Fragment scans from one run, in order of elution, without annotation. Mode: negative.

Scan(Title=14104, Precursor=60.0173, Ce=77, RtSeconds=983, mzs=[60.017], intensities=[100.0])

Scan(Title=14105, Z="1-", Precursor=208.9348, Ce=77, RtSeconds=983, mzs=[63.205, 82.134, 98.882, 154.948, 187.533], intensities=[91.8, 92.7, 97.9, 100.0, 96.5])

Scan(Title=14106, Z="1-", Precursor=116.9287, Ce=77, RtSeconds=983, mzs=[73.030, 99.926, 116.929], intensities=[4.1, 28.1, 100.0])

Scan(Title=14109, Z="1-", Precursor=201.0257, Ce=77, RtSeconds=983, mzs=[59.014, 135.118, 157.611, 201.026], intensities=[100.0, 4.8, 5.2, 5.6])

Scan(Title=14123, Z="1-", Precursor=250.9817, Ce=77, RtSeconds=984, mzs=[52.108, 65.333, 100.989, 150.558, 186.889, 196.995], intensities=[81.4, 69.1, 68.8, 70.2, 75.4, 100.0])

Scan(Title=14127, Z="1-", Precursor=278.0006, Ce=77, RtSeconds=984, mzs=[51.543, 97.044, 108.772], intensities=[97.6, 96.8, 100.0])

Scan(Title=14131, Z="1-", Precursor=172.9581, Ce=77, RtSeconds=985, mzs=[76.970, 154.948, 172.959], intensities=[33.1, 100.0, 6.4])

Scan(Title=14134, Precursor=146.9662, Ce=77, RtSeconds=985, mzs=[46.927, 61.988, 70.955, 76.996], intensities=[5.8, 100.0, 5.2, 6.7])

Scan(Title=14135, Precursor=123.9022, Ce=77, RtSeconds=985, mzs=[51.046, 54.904, 94.030, 123.902], intensities=[8.1, 9.8, 12.4, 100.0])

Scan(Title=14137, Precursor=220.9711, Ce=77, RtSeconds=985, mzs=[59.014, 76.970, 172.834, 178.984], intensities=[34.0, 40.9, 33.3, 100.0])

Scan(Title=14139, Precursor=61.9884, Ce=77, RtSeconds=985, mzs=[45.994, 61.988], intensities=[6.6, 100.0])

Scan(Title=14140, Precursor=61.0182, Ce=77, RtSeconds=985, mzs=[60.993, 61.018], intensities=[0.7, 100.0])

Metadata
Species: Escherichia coli
Acquired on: Thermo Orbitrap Exploris 240
Time: 2 h
Dose: 4x MIC
Material: bacterial cell pellet
Strain: clinical isolate
Study: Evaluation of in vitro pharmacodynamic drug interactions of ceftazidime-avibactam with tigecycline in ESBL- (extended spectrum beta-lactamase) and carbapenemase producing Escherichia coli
